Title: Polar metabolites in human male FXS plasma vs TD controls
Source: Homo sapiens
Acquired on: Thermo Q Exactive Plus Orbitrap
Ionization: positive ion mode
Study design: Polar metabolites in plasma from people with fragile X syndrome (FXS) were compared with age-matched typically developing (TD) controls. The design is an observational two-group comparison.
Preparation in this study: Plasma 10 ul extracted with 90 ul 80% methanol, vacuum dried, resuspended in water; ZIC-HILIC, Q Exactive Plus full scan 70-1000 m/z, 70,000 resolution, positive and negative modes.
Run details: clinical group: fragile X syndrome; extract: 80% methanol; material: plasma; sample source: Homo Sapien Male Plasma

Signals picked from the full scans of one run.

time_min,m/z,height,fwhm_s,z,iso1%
8.55,349.055,7.1e6,17,1,12
8.55,645.104,3.9e6,13,1,41
8.55,826.099,2.6e6,10,2,61
8.55,661.583,1.6e6,10,1,20
8.55,353.026,1.4e6,28,1,19
8.55,975.140,7.4e5,8,1,61
8.55,359.023,5.9e5,10,-,-
8.55,376.064,5.6e5,17,-,-
8.57,293.045,9.8e5,14,-,-
8.57,293.144,7.8e5,10,-,-
8.57,102.054,7.7e5,13,-,-
8.57,293.070,6.8e5,18,-,-
8.57,293.129,5.6e5,14,-,-
8.57,330.982,5.6e5,14,-,-
8.60,436.087,5.4e5,13,-,-
8.62,139.018,2.4e6,30,1,6
8.64,136.062,3.0e6,6,-,-
8.67,371.074,1.3e6,24,-,-
8.67,106.050,1.1e6,14,-,-
8.69,118.061,2.5e6,13,-,-
8.69,148.060,2.3e6,10,-,-
8.69,86.060,5.5e5,23,-,-
8.76,318.129,1.3e6,11,1,18
8.79,113.071,1.1e6,13,-,-
8.79,184.073,6.8e5,16,-,-
8.81,159.076,9.9e6,13,1,7
8.81,176.103,8.3e6,13,1,7
8.81,317.056,7.8e6,14,1,11
8.81,355.011,1.3e6,14,1,12
8.81,959.492,6.8e5,11,-,-
8.81,647.092,6.8e5,11,1,23
8.81,359.006,5.7e5,13,-,-
8.86,315.079,1.3e7,38,1,11
8.93,346.009,1.2e6,19,-,-
8.93,350.015,1.1e6,14,-,-
8.93,346.020,7.5e5,23,-,-
8.95,349.017,9.2e5,13,-,-
9.05,276.119,2.4e6,10,1,12
9.07,105.102,2.8e6,27,-,-
9.09,298.052,1.2e6,19,1,9
9.12,114.066,6.9e5,20,-,-
9.14,88.076,4.9e6,31,-,-
9.26,162.112,7.3e5,6,-,-
9.26,132.077,7.3e5,6,-,-
9.29,105.102,9.0e6,9,-,-
9.31,241.031,3.3e6,12,1,6
9.33,88.076,1.0e7,12,-,-
9.45,126.103,5.6e5,105,-,-
9.58,127.087,5.4e5,6,-,-
9.62,104.118,1.9e6,36,1,5
9.62,87.092,1.2e6,39,-,-
9.70,105.102,1.2e7,85,1,5
9.72,88.076,1.2e7,52,-,-
9.72,104.107,7.3e6,6,-,-
9.72,127.087,5.7e5,76,-,-
9.91,317.056,2.0e6,14,1,12
9.94,104.107,3.6e7,12,1,0
9.94,74.097,6.4e6,105,-,-
9.94,105.110,2.0e6,17,1,4
10.01,471.006,1.3e6,23,1,13
10.34,175.144,9.7e5,16,-,-
10.56,203.150,3.7e6,17,1,8
10.56,104.118,1.3e6,49,-,-
10.59,88.076,9.9e6,35,-,-
10.85,293.097,6.7e6,13,1,11
10.85,123.055,3.9e6,148,-,-
11.09,105.102,7.7e6,10,-,-
11.11,88.076,8.2e6,4,-,-
11.31,189.160,1.9e6,16,1,11
11.31,167.073,6.6e5,20,-,-
11.36,86.097,7.7e5,30,-,-
11.43,105.102,9.9e6,22,-,-
11.45,74.097,6.0e6,25,-,-
11.45,116.071,4.6e6,19,1,6
11.45,133.097,4.2e6,19,1,6
11.48,115.087,1.8e6,20,1,6
11.57,88.076,1.1e7,35,-,-
11.77,88.076,1.1e7,7,-,-
11.81,105.102,1.0e7,12,-,-
11.89,161.128,2.2e6,19,1,7
11.91,123.055,3.9e6,59,-,-
11.96,88.076,1.1e7,23,-,-
11.98,105.102,1.1e7,20,-,-
12.15,88.076,1.1e7,6,-,-
12.32,105.102,1.0e7,30,-,-
12.49,147.113,1.2e7,19,1,7
12.49,127.087,5.5e5,25,-,-
12.51,130.086,8.5e6,19,1,8
12.51,84.081,4.2e6,19,1,6
12.54,129.102,6.4e5,30,-,-
12.63,105.102,1.0e7,27,-,-
12.63,137.071,6.2e5,29,-,-
12.90,74.097,6.5e6,6,-,-
13.04,175.119,2.3e7,23,1,7
13.04,181.139,1.4e6,23,-,-
13.09,88.076,1.1e7,65,-,-
13.09,105.102,9.6e6,6,-,-
13.16,74.097,7.1e6,25,-,-
13.19,105.102,9.2e6,7,-,-
13.50,189.134,9.0e5,22,1,7
